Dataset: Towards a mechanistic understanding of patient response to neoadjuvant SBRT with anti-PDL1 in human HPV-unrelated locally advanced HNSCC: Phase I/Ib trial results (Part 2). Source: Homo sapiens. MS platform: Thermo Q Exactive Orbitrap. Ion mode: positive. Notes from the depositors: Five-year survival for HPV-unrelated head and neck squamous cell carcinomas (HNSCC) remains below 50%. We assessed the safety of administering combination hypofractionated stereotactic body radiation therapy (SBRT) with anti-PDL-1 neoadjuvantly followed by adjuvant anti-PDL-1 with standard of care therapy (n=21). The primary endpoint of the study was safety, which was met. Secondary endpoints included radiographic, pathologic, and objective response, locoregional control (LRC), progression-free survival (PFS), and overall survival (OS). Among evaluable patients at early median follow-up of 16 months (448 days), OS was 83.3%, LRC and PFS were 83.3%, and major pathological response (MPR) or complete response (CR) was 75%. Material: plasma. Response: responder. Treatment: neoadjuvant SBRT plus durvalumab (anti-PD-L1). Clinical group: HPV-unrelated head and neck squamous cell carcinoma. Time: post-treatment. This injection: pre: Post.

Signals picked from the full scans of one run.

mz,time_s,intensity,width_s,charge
241.998,246,1.0e5,11,-
208.028,246,5.2e4,5,-
94.065,246,4.4e4,3,-
136.022,246,5.6e4,2,-
114.518,246,4.8e4,2,-
251.929,246,4.7e4,5,-
156.966,246,2.3e5,16,-
105.091,246,2.0e5,22,-
185.115,246,1.6e5,17,-
236.957,246,8.6e4,25,-
191.978,246,7.1e4,12,-
112.988,246,5.6e4,8,-
176.996,246,4.4e4,4,-
210.024,247,3.8e5,17,-
189.959,247,2.7e5,17,-
163.998,247,1.2e5,16,-
124.977,247,6.8e4,6,-
94.547,247,6.0e4,6,-
187.981,247,5.3e4,3,-
159.006,247,5.0e4,18,-
303.883,247,1.1e5,15,-
91.507,247,1.3e5,6,-
159.965,247,8.6e4,14,-
278.897,247,7.9e4,18,-
113.007,247,6.8e4,4,-
302.896,247,6.4e4,2,-
162.002,248,1.6e5,15,-
632.807,248,1.4e5,14,-
81.053,248,5.4e4,3,-
181.996,248,6.6e4,9,-
164.006,249,7.0e4,13,-
131.035,249,5.0e4,2,-
146.961,249,4.8e4,22,-
170.469,249,4.7e4,2,-
224.039,249,4.3e4,3,-
128.970,249,4.0e4,3,-
243.986,249,6.3e4,11,-
78.999,249,5.9e4,4,-
123.532,249,5.4e4,3,-
180.964,249,4.2e4,6,-
168.016,249,4.2e4,4,-
236.938,249,1.2e5,15,-
191.956,249,9.5e4,17,-
156.981,249,9.3e4,16,-
332.977,249,6.6e4,5,-
117.935,249,5.3e4,15,-
331.007,249,4.5e4,2,-
195.088,249,4.4e4,20,-
230.005,249,4.2e4,3,-
230.982,250,7.7e4,14,-
113.518,250,5.6e4,11,-
209.003,250,5.0e4,6,-
187.960,250,4.9e4,8,-
125.038,250,3.9e4,2,-
636.758,251,8.3e4,12,-
354.285,251,5.3e4,10,-
94.547,251,4.8e4,2,-
176.927,251,4.4e4,11,-
233.138,251,4.3e4,7,-
181.033,251,5.9e4,11,-
90.008,251,1.3e5,2,-
190.050,252,5.0e4,16,-
290.912,252,4.5e4,6,-
172.152,252,4.4e4,28,-
367.991,252,3.8e4,5,-
217.985,252,3.7e4,2,-
94.065,252,3.3e4,3,-
112.520,252,4.3e5,8,-
289.980,252,6.0e4,24,-
142.123,252,4.6e4,10,-
195.123,252,4.5e4,4,-
117.028,253,7.2e4,5,-
125.038,253,3.6e4,2,-
120.025,254,6.5e4,2,-
284.910,254,3.8e4,2,-
187.931,254,4.2e4,7,-
113.007,254,3.8e4,4,-
331.007,254,3.3e4,4,-
183.101,254,3.1e4,3,-
279.894,254,7.4e4,14,-
325.881,254,5.9e4,8,-
101.011,255,5.4e4,9,-
332.977,255,4.2e4,17,-
127.073,255,3.6e4,6,-
315.929,255,3.5e4,4,-
237.954,255,9.8e4,21,-
136.022,255,4.5e4,3,-
153.033,255,3.6e4,7,-
132.048,255,3.6e4,7,-
356.010,255,3.4e4,17,-
240.987,256,3.7e4,4,-
122.060,256,3.3e4,2,-
184.485,256,3.1e4,1,-
72.081,257,3.8e4,2,-
306.916,257,3.7e4,5,-
117.066,258,2.9e4,3,-
144.988,258,2.3e4,4,-
159.989,258,3.5e4,8,-
94.065,258,3.0e4,2,-
127.074,259,3.8e4,12,-
116.107,259,3.3e4,7,-
135.084,259,3.0e4,3,-
101.011,259,4.6e4,7,-
129.979,259,3.1e4,3,-
325.881,259,2.9e4,6,-
215.010,260,3.0e4,5,-
241.998,260,3.7e4,6,-
199.180,261,2.9e4,22,-
204.989,261,2.7e4,3,-
235.169,261,3.1e4,5,-
194.117,261,3.0e4,3,-
306.916,261,3.0e4,7,-
157.122,261,2.9e4,4,-
536.165,261,2.6e4,2,-
369.351,261,3.9e4,32,-
118.065,261,3.1e4,6,-
128.971,261,3.0e4,2,-
181.033,261,2.9e4,3,-
185.007,261,2.8e4,5,-
171.138,261,2.7e4,4,-
129.054,262,3.5e4,6,-
94.065,262,3.3e4,10,-
143.118,262,2.7e4,2,-
302.019,262,3.3e4,5,-
354.285,262,3.4e4,35,-
240.987,262,2.9e4,6,-
193.930,262,2.8e4,2,-
143.107,263,2.7e4,2,-
207.985,263,2.5e4,2,-
91.507,264,2.9e4,4,-
70.492,264,4.3e4,12,-
187.931,264,2.8e4,4,-
225.987,264,2.8e4,4,-
217.998,265,3.0e4,6,-
112.076,265,2.8e4,2,-
110.522,265,3.1e5,2,-
183.985,265,3.1e4,3,-
124.039,265,2.3e4,2,-
293.884,266,3.2e4,4,-
128.971,266,3.1e4,2,-
233.138,266,3.9e4,19,-
118.028,266,3.5e4,30,-
122.060,266,3.2e4,7,-
145.960,266,3.0e4,5,-
202.996,267,2.9e4,9,-
113.518,267,2.6e4,5,-
111.044,267,2.4e4,4,-
110.522,267,2.4e5,4,-
180.034,267,2.9e4,4,-
194.117,267,2.7e4,4,-
228.232,268,3.2e4,37,-
325.881,268,2.9e4,3,-
155.070,268,2.6e4,2,-
157.122,268,2.5e4,3,-
216.131,268,3.3e4,8,-
153.938,268,3.0e4,4,-
130.522,268,2.8e4,3,-
117.965,268,2.7e4,3,-
129.091,268,2.2e4,7,-
157.994,269,5.4e4,4,-
97.040,269,3.1e4,25,-
86.084,269,3.4e4,25,-
129.054,269,2.4e4,2,-
123.117,270,2.5e4,9,-
195.088,271,2.9e4,2,-
112.076,271,2.3e4,6,-
116.082,271,2.7e4,6,-
113.107,271,2.5e4,4,-
117.102,271,3.1e4,14,-
144.102,271,3.0e4,4,-
148.933,271,2.8e4,6,-
129.054,271,2.7e4,3,-
155.070,271,2.3e4,1,-
659.835,272,3.5e5,43,-
110.522,272,1.9e5,9,-
208.191,272,3.2e4,5,-
195.962,272,2.8e4,5,-
127.087,272,2.7e4,4,-
252.943,272,2.5e4,2,-
169.960,272,2.4e4,3,-
129.102,272,2.4e4,4,-
115.039,272,2.2e4,4,-
292.913,272,2.2e4,4,-
181.993,272,5.0e4,44,-
176.927,272,3.5e4,28,-
170.985,272,3.2e4,1,-
173.984,272,2.9e4,3,-
293.885,272,2.6e4,3,-
105.520,272,2.4e4,5,-
110.009,272,2.1e4,2,-
103.956,273,2.4e4,3,-
70.013,274,2.7e4,4,-
129.979,274,3.6e4,33,-
332.917,274,2.9e4,2,-
293.910,274,2.1e4,2,-
227.200,275,2.4e4,7,-
88.004,275,3.4e4,18,-
125.060,275,2.8e4,17,-
235.169,275,2.7e4,13,-
204.989,277,2.3e4,3,-
173.960,277,2.7e4,3,-
124.097,277,2.5e4,3,-
292.913,278,2.8e4,3,-
70.492,278,2.6e4,5,-
132.066,278,3.4e4,29,-
123.117,278,3.3e4,12,-
230.982,278,3.2e4,10,-
101.096,278,3.2e4,14,-
332.977,278,3.2e4,12,-
201.991,278,2.6e4,6,-
127.112,278,2.4e4,7,-
99.014,278,1.1e5,6,-
112.076,278,3.2e4,10,-
234.133,278,3.0e4,22,-
155.070,278,3.0e4,17,-
136.062,278,2.9e4,20,-
193.999,278,2.8e4,3,-
224.039,278,2.3e4,5,-
129.055,279,3.7e4,11,-
91.050,279,3.2e4,30,-
75.935,279,3.0e4,23,-
252.943,279,2.9e4,3,-
293.884,279,2.8e4,4,-
195.088,279,2.8e4,4,-
144.102,279,2.8e4,4,-
159.006,279,2.8e4,11,-
326.937,279,2.5e4,8,-
185.154,279,3.4e4,11,-
138.055,279,3.1e4,18,-
311.895,279,3.0e4,9,-
249.943,279,2.3e4,5,-
94.065,279,3.2e4,7,-
155.933,279,2.9e4,7,-
110.009,279,2.5e4,3,-
202.974,281,3.1e4,4,-
148.933,281,3.0e4,3,-
533.938,281,2.8e4,8,-
269.902,281,2.6e4,14,-
163.940,281,2.5e4,10,-
383.983,281,2.4e4,3,-
505.906,281,5.5e4,26,-
153.938,281,4.0e4,9,-
173.984,281,3.1e4,8,-
332.917,281,2.9e4,8,-
126.055,281,2.5e4,3,-
103.956,281,2.4e4,5,-
181.122,281,3.2e4,31,-
97.065,281,2.5e4,22,-
204.989,281,2.4e4,2,-
208.191,282,3.8e4,10,-
127.087,282,2.7e4,5,-
129.102,282,2.6e4,3,-
117.934,282,2.5e4,2,-
190.050,282,2.2e4,3,-
227.200,283,2.4e4,2,-
169.960,284,2.4e4,3,-
147.076,284,3.3e4,24,-
135.117,284,2.3e4,12,-
125.964,284,6.1e4,15,-
197.117,284,3.2e4,23,-
84.960,284,2.9e4,6,-
114.066,284,2.8e4,8,-
187.931,284,2.7e4,3,-
229.011,284,2.4e4,4,-
127.112,284,2.4e4,5,-
119.014,284,2.3e4,3,-
117.965,285,2.1e4,5,-
99.014,286,1.0e5,13,-
153.938,286,2.7e4,3,-
110.522,286,1.0e5,3,-
200.991,286,2.8e4,5,-
116.524,286,2.8e4,6,-
189.997,286,2.2e4,4,-
112.520,287,1.0e5,15,-
146.081,287,2.9e4,10,-
160.986,287,3.8e4,5,-
129.054,287,3.0e4,3,-
139.039,287,2.8e4,11,-
195.088,287,2.7e4,8,-
216.131,287,2.2e4,10,-
127.087,288,3.0e4,7,-
75.935,288,2.9e4,5,-
187.931,288,2.9e4,2,-
102.066,288,2.8e4,10,-
155.933,288,2.5e4,3,-
252.943,288,2.4e4,10,-
241.216,288,2.4e4,8,-
111.044,288,2.3e4,6,-
151.075,289,3.5e4,28,-
332.917,289,2.3e4,4,-
182.948,289,2.8e4,12,-
202.996,289,2.7e4,6,-
124.097,289,2.5e4,3,-
142.959,289,2.4e4,12,-
129.091,289,2.5e4,7,-
185.154,289,2.4e4,7,-
159.084,290,2.6e4,13,-
126.055,291,2.2e4,7,-
227.200,291,2.8e4,3,-
128.971,292,2.6e4,8,-
109.022,292,8.0e4,14,-
173.984,293,3.1e4,3,-
84.960,293,2.7e4,3,-
202.974,293,2.9e4,4,-
99.092,293,2.1e4,3,-
157.994,294,3.4e4,4,-
159.962,294,2.7e4,5,-
160.986,294,2.6e4,3,-
217.954,294,2.5e4,12,-
153.033,294,2.4e4,2,-
176.927,295,3.2e4,4,-
326.937,295,2.4e4,9,-
114.066,295,2.4e4,10,-
252.943,295,2.6e4,3,-
129.054,295,2.9e4,6,-
221.994,295,2.7e4,3,-
356.009,295,2.1e4,4,-
163.970,296,3.0e4,15,-
94.065,296,2.5e4,7,-
332.977,296,2.4e4,4,-
195.138,296,2.4e4,2,-
149.988,296,2.4e4,2,-
148.933,296,2.1e4,3,-
